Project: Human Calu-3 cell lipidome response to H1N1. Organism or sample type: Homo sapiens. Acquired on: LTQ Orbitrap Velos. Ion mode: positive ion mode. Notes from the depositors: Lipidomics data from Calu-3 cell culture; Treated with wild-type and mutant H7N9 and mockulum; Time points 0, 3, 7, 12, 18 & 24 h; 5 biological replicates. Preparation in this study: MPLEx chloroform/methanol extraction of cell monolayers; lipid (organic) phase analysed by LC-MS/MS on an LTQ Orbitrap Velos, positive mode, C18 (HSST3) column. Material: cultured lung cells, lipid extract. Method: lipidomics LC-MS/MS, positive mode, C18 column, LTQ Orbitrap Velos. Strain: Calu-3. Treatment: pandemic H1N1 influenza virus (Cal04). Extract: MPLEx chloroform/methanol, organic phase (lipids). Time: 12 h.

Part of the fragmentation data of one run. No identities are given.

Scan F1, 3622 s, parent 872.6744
Very strong (above 50% of base peak):
464.4539 687.7161 813.6219
Strong (20-50%):
184.0499 490.5294 492.4207 731.6877 812.4901 829.7260 854.6704
Medium (5-20%):
423.0876 465.4170 563.7755 590.3326 689.7172 749.6575 828.8390 855.5320

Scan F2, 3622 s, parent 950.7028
Very strong (above 50% of base peak):
768.5795 827.5538 932.8590
Strong (20-50%):
582.3574 655.5117 667.2028 706.4147 782.6980 809.0459 820.5460 873.6896 887.1586 895.8749 921.8156 931.8660 933.7404
Medium (5-20%):
668.3676 775.6620

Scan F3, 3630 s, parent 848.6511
Very strong (above 50% of base peak):
184.0447
Medium (5-20%):
305.0385 549.2543 566.2802 707.5757 789.6619 831.0564

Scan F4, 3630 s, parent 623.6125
Very strong (above 50% of base peak):
605.7537 623.6043
Strong (20-50%):
565.6178 567.3290
Medium (5-20%):
339.2570 441.3152 606.8516 615.1188
Weak (below 5%):
175.0482 259.0726 354.3485 361.2940 367.3947 385.3543 435.2634 511.5287 614.1906 620.7500

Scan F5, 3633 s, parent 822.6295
Very strong (above 50% of base peak):
184.0127
Medium (5-20%):
681.7444 763.7019
Weak (below 5%):
184.9310 510.3550 554.5078 556.5468 582.5110 639.6686 762.6301

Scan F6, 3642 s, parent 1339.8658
Very strong (above 50% of base peak):
718.3339 1330.9562
Strong (20-50%):
670.8700 838.7151 973.4535 1165.9623 1283.8944 1321.9343 1323.3253
Medium (5-20%):
434.3555 490.8445 593.5633 703.6904 720.4921 746.6652 773.3940 819.9207 856.9081

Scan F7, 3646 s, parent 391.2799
Very strong (above 50% of base peak):
294.2397
Medium (5-20%):
148.9179 167.1953 279.0416 293.2828
Weak (below 5%):
113.1257 131.1018 137.0113 147.1228 173.2002 177.1618 208.0820 227.2394 261.1145 292.2531 317.3421 334.2788 373.2808

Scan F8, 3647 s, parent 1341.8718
Very strong (above 50% of base peak):
1323.9149
Strong (20-50%):
1269.0278
Medium (5-20%):
491.1032 517.2070 633.5614 634.7299 650.3765 749.6014 814.9769 914.3307 975.9866 976.8438 1123.0851 1138.4210 1157.8630 1254.2104 1283.0575 1334.5905

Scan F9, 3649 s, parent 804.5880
Very strong (above 50% of base peak):
184.0710 385.2690
Medium (5-20%):
185.0745 186.0753 420.3185 761.5295
Weak (below 5%):
91.0531 93.0690 95.0844 117.0682 119.0842 120.9652 124.9986 131.0841 133.0996 164.0063 322.3430 663.5515

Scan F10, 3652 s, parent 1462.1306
Very strong (above 50% of base peak):
730.6849 731.6713
Strong (20-50%):
364.2421 392.3686 732.6084
Medium (5-20%):
339.2136 365.1931 367.3432 393.3575 589.5847 590.6436 591.7778 729.9858 746.7952 953.9319 954.9470 982.0062 982.9048

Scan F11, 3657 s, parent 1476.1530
Very strong (above 50% of base peak):
605.5538 746.6368
Strong (20-50%):
730.6876 772.6427 955.6829
Medium (5-20%):
703.6791 704.4829 718.7203 745.6653 747.4258 756.7906 758.5082 773.6551 784.8532 968.9081 996.9744 1331.8462 1415.9664

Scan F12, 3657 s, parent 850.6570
Very strong (above 50% of base peak):
184.0514
Strong (20-50%):
791.6908
Medium (5-20%):
508.3681 540.3141 667.6923 790.6212 832.8441
Weak (below 5%):
185.0709 300.0533 379.8599 469.2945 490.4775 507.3197 524.0295 668.9259 706.5645 727.7490 734.8771

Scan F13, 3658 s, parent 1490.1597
Very strong (above 50% of base peak):
718.6487 744.5934 746.6260 772.6382
Strong (20-50%):
760.6066
Medium (5-20%):
589.4966 619.7437 704.6302 731.5784 732.6783 743.9608 745.6659 773.6536 786.8468 883.6752 901.7261 955.8818 1431.2186

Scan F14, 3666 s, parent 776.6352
Very strong (above 50% of base peak):
184.0712
Strong (20-50%):
185.0747
Medium (5-20%):
186.0755
Weak (below 5%):
104.1061 124.9984 187.0788 652.5941

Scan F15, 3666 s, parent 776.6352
Very strong (above 50% of base peak):
183.9828
Strong (20-50%):
185.0287
Medium (5-20%):
185.9755 652.6161
Weak (below 5%):
187.0560 392.2689 484.4257 591.5660 733.5732

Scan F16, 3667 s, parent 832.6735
Very strong (above 50% of base peak):
773.6329 832.6628
Strong (20-50%):
184.0360 814.7125
Medium (5-20%):
185.1002 386.2738 424.3708 446.3383 447.3010 448.2643 550.1000 649.3317 767.9355 787.0524
Weak (below 5%):
356.1147 443.4410 647.6763 794.9258

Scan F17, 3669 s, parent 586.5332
Very strong (above 50% of base peak):
287.3190 306.2774 398.3423 463.2881 525.5997 558.8502
Strong (20-50%):
264.2351 290.0598 427.7802 451.4086 483.7336 568.9940

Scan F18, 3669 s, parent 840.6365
Very strong (above 50% of base peak):
184.0190
Medium (5-20%):
781.9097
Weak (below 5%):
162.9323 366.1416 489.2580 501.8854 504.3332 782.9103

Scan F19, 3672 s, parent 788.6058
Very strong (above 50% of base peak):
184.0873
Medium (5-20%):
185.0055 198.0764 455.3095 663.7336 708.3928 730.7374
Weak (below 5%):
617.1464 625.4818 728.8121

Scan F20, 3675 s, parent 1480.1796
Very strong (above 50% of base peak):
720.6495 732.7021 746.6514 748.6166
Strong (20-50%):
706.5911 734.7268 745.7834 749.7747 774.7476
Medium (5-20%):
692.6183 719.6810 731.4816 733.7484 747.7279 760.7996 762.8014 832.0326 1421.1890

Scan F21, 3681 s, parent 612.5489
Very strong (above 50% of base peak):
264.2430
Strong (20-50%):
313.3040 595.6136
Medium (5-20%):
339.3094 577.6128
Weak (below 5%):
283.2476 285.2139 355.3438 356.1593 357.1766 367.3328 387.3503 427.7390 556.5007 576.6783 580.0885 594.7561

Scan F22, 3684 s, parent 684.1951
Very strong (above 50% of base peak):
341.0143 355.0661 359.0244
Strong (20-50%):
149.0432 221.0818 225.0402 285.0067 429.0836
Medium (5-20%):
167.0536 223.0611 239.0921 281.0480 299.0584 400.9799 418.9903 474.9977
Weak (below 5%):
207.0297 266.9961

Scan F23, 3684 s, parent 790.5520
Very strong (above 50% of base peak):
605.5712
Strong (20-50%):
184.0337
Medium (5-20%):
184.9973 731.6350 747.5117 772.7941
Weak (below 5%):
186.1003 319.1403 490.5845 606.4476 649.7855 667.5013 704.8539

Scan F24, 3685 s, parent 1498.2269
Very strong (above 50% of base peak):
748.6389 749.6744
Medium (5-20%):
750.6285 762.7306 763.6535 931.7097 932.8621 1438.2183
Weak (below 5%):
747.6050 764.7094 833.8268 834.9497 872.7639 933.8738 1439.1903

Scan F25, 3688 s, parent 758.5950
Very strong (above 50% of base peak):
183.9728
Medium (5-20%):
219.0584 339.6590 476.3784 589.7212 615.9727 716.2789
Weak (below 5%):
177.0156 182.9522 496.4412 503.5511 589.0171 611.8676 699.6049 733.4551

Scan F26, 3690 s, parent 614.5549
Very strong (above 50% of base peak):
264.2654 265.2690
Strong (20-50%):
133.0843 266.2826 378.3712
Medium (5-20%):
98.0076 170.0002 191.1862 242.9583 423.4108

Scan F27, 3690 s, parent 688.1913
Very strong (above 50% of base peak):
343.0120 357.0641 361.0223
Strong (20-50%):
149.0432 221.0817 223.0775 225.0408 227.0365 287.0036 341.0143 342.0145 344.0124 345.0102 359.0300 360.0248 362.0222 363.0199 433.0794

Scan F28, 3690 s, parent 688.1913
Very strong (above 50% of base peak):
431.1260 432.1216 433.1246
Strong (20-50%):
430.1753
Medium (5-20%):
341.0264 342.0405 343.0063 344.0330 345.1145 355.1065 356.0971 357.0842 358.0473 359.0425 429.1238
Weak (below 5%):
449.2122 671.0542 671.6617

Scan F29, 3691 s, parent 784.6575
Very strong (above 50% of base peak):
623.1047 766.9147 780.1492
Strong (20-50%):
184.1089 349.0276 369.2803 528.3505 644.4804 747.7980
Medium (5-20%):
488.5811

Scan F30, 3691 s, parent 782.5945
Very strong (above 50% of base peak):
146.9799 184.0710
Medium (5-20%):
95.0845 264.2646 393.3310 577.5007 599.4886 723.5239
Weak (below 5%):
97.1004 109.1005 121.1002 124.9986 133.0995 147.1143 292.2961 322.3408 362.2736 577.5745

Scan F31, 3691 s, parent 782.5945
Very strong (above 50% of base peak):
723.6676
Strong (20-50%):
599.5140
Medium (5-20%):
565.6674 602.8248 752.6819 764.6588
Weak (below 5%):
184.1995 311.3600 397.3117 577.2816 582.4648 621.0022 684.8632 724.3987 739.1793 739.8083 770.4786

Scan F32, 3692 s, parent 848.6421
Very strong (above 50% of base peak):
184.1094
Strong (20-50%):
789.6018
Medium (5-20%):
820.3998
Weak (below 5%):
185.0979 374.7206 500.3905 526.4014 527.6003 544.4308 562.7075 632.7998 641.7316 665.5925 668.7289 788.4811 813.7568 830.5168

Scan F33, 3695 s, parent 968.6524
Very strong (above 50% of base peak):
264.3080 626.6322 644.8442
Strong (20-50%):
278.2621 807.7440 950.0269
Medium (5-20%):
464.1596 574.4772 646.0027 734.3735 792.0900 869.8805 877.6497 908.0135 932.7625 946.4657 951.0258 952.2252

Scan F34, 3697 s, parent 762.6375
Very strong (above 50% of base peak):
184.0710
Medium (5-20%):
185.0746 186.0753 322.3428
Weak (below 5%):
124.9985 294.3123

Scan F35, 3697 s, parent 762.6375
Very strong (above 50% of base peak):
322.3365 762.6290
Medium (5-20%):
184.1121 294.3354 323.3001 476.2878 639.7624
Weak (below 5%):
198.1253 361.9091 608.6786 616.7107 638.6271 719.5613

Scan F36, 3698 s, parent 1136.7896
Very strong (above 50% of base peak):
388.2122 591.6821 632.7788 789.1904 794.7885 803.9740 810.8009 974.8334 986.7042 1015.6415 1118.1161
Strong (20-50%):
365.0760 650.7623 708.6202 975.5062 1053.7614 1077.6681 1118.8802

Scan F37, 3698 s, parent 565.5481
Very strong (above 50% of base peak):
169.2138 253.0727 309.3415
Strong (20-50%):
113.0632 155.1715 183.1196 197.2218
Medium (5-20%):
127.1299 141.1347 221.1532 257.3123 281.1651 424.3018 535.3433
Weak (below 5%):
203.1240 295.2577 298.2412 353.3826

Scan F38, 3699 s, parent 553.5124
Very strong (above 50% of base peak):
497.2991
Strong (20-50%):
496.3831 498.2757
Medium (5-20%):
241.1802 261.2902 439.4564

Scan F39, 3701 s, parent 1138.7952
Very strong (above 50% of base peak):
1120.9340
Strong (20-50%):
390.3312 498.3661 509.4196 547.1852 691.8947 754.3075 813.7694 822.8992 842.9436 856.9404 1079.9675 1081.7893 1102.3696
Medium (5-20%):
487.0917 620.6986 955.7035 1087.4752

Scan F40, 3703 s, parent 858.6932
Very strong (above 50% of base peak):
184.1057 799.6583 840.5726
Strong (20-50%):
493.4915 675.7914 798.6958 841.8414
Medium (5-20%):
180.1393 492.3508 518.4839 594.6510 630.6049 717.6925 769.8311 772.4524 800.9559 815.6644 822.8093

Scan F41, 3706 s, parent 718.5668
Very strong (above 50% of base peak):
718.5765
Strong (20-50%):
183.9718 700.3864
Medium (5-20%):
494.1814 659.1974
Weak (below 5%):
542.6196

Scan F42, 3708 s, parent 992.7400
Very strong (above 50% of base peak):
933.5504
Strong (20-50%):
934.6239
Medium (5-20%):
330.0350 388.1096 389.0897 547.3877 625.0219 641.6237 721.6315 788.8666 809.5587 810.8688 842.3947 948.4718 953.2018 955.9807 974.9548
Weak (below 5%):
657.2673

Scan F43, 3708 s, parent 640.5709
Very strong (above 50% of base peak):
283.2599 284.2628 311.2900 312.2933
Strong (20-50%):
285.2644 313.2962 622.6102
Medium (5-20%):
91.0399 108.0252 116.1053 183.2072 255.2287 277.0117 282.8470 283.7381 435.5201 583.3646 595.1389

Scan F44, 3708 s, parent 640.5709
Very strong (above 50% of base peak):
283.2484 284.3540 312.2614 622.4919
Strong (20-50%):
311.3216 313.3736
Medium (5-20%):
264.2997 327.2161 351.3406 372.3376 536.5065 541.1791 566.8082 581.3492 582.4020 594.5640 614.9414 623.3482

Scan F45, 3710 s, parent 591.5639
Very strong (above 50% of base peak):
309.2549
Strong (20-50%):
151.1908 165.0591 183.0343 251.2774 279.3242 281.1889 335.3061 349.3387 403.0432 535.3766 577.3560
Medium (5-20%):
141.1337 169.0951 209.1064 253.1974 561.5087 586.1245

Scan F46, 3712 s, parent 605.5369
Very strong (above 50% of base peak):
265.2095
Strong (20-50%):
247.1894 266.3175 267.2102 531.6193
Medium (5-20%):
135.1442 149.0603 249.2855 321.3341 323.2883 340.3711
Weak (below 5%):
163.1222 248.2876 252.1564 322.3814 324.2847 341.3908 513.6923

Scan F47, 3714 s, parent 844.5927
Very strong (above 50% of base peak):
184.0260 498.4301 554.2142 715.4956 721.6479 758.2206 785.6130 788.5923 806.2059
Strong (20-50%):
490.6689 520.4442 553.1791 582.4771 593.1874 682.5176 786.6642 826.4541 839.1249

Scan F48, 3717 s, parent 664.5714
Very strong (above 50% of base peak):
309.3141 311.3161 608.4540
Medium (5-20%):
280.2583 282.1799 309.9885 354.3404 420.7952 452.1318 516.7202 604.4636 646.7026
Weak (below 5%):
235.0638 364.2320 552.3654 588.7092 603.6309 619.6980

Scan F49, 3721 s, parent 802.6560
Very strong (above 50% of base peak):
183.9705
Strong (20-50%):
184.9514 661.6997
Medium (5-20%):
186.0222 759.5750 802.6554
Weak (below 5%):
442.3326 509.4996 537.5460 660.4594 784.7292 794.0459

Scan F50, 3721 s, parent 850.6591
Very strong (above 50% of base peak):
183.9781
Strong (20-50%):
791.5922
Weak (below 5%):
483.4658 490.3499 492.5161 510.3483 536.2762 563.6917 566.3949 651.7842 667.7637 709.7200 726.4714 763.4670 790.8118 792.3099 832.8558 841.1605

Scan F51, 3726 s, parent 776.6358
Very strong (above 50% of base peak):
184.0194
Strong (20-50%):
185.0040
Medium (5-20%):
186.0343
Weak (below 5%):
591.6735 635.7321 733.6759 776.6326

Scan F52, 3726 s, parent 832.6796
Very strong (above 50% of base peak):
184.0709
Medium (5-20%):
185.0744 387.2843
Weak (below 5%):
96.9946 156.1964 184.1669 265.2985 329.6589 333.0220 361.2723 427.6729 594.3338 676.5612 756.4685

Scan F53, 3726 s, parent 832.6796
Very strong (above 50% of base peak):
446.4776 472.4390
Strong (20-50%):
184.0930 773.6106 814.7668
Medium (5-20%):
477.9914 491.3587 505.4636 518.3879 519.4670 520.8409 591.9172 601.4894 665.5337 709.7441 745.6776 771.8033 823.4796

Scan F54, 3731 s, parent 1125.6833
Very strong (above 50% of base peak):
955.5626 1011.6008 1067.6531
Strong (20-50%):
899.5088
Medium (5-20%):
1009.7145
Weak (below 5%):
549.3625 731.6367 762.7983 823.6477 843.4385 900.2559 956.1654 1012.4192 1065.8464 1068.3235 1093.9001 1098.8035 1107.8226

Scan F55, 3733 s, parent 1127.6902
Very strong (above 50% of base peak):
956.8638 957.5094 1013.6899 1069.5605
Strong (20-50%):
900.5912 901.3943 956.0978 1012.8368 1067.8462
Medium (5-20%):
522.3770 754.0306 833.3499 845.6608 881.7571 921.8033 1014.6801 1084.9457
Weak (below 5%):
829.6248

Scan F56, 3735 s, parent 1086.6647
Very strong (above 50% of base peak):
1069.6542
Medium (5-20%):
498.2765 1012.5310 1013.6046 1026.5771
Weak (below 5%):
445.2305 470.2291 521.2016 724.4594 749.5417 755.6714 762.0697 774.6267 780.6569 814.8136 1027.7402 1059.7299 1071.1659

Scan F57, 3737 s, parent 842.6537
Very strong (above 50% of base peak):
184.0495
Strong (20-50%):
787.4456
Medium (5-20%):
504.3152 522.4603 657.7985 676.4344 731.3705 744.6694 783.9050 789.0715 808.5981 824.8611
Weak (below 5%):
503.1473 531.1161 543.4178 544.4370 681.7159 683.5819

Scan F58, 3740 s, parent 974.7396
Very strong (above 50% of base peak):
632.7300 956.7998
Strong (20-50%):
667.7736 812.7379 914.3698
Medium (5-20%):
341.2057 392.0646 546.7616 547.4332 548.4915 631.8793 650.7316 796.7161 851.7007 886.8793 932.8672 955.7019 957.8093

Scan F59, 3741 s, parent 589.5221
Very strong (above 50% of base peak):
349.3755 473.7119 571.2695
Strong (20-50%):
193.1567 220.1826 238.0979 247.2823 250.2625 266.2190 286.1915 308.2076 514.5539 518.4637 528.8025 531.6179 533.4681 544.5327 574.4797

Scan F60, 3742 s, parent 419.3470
Very strong (above 50% of base peak):
167.0800 322.4001
Strong (20-50%):
107.0408 149.0679
Medium (5-20%):
265.1078 278.6896 321.3259
Weak (below 5%):
150.0761 177.1990 349.2859 359.3270 377.3704 390.1982 412.2077
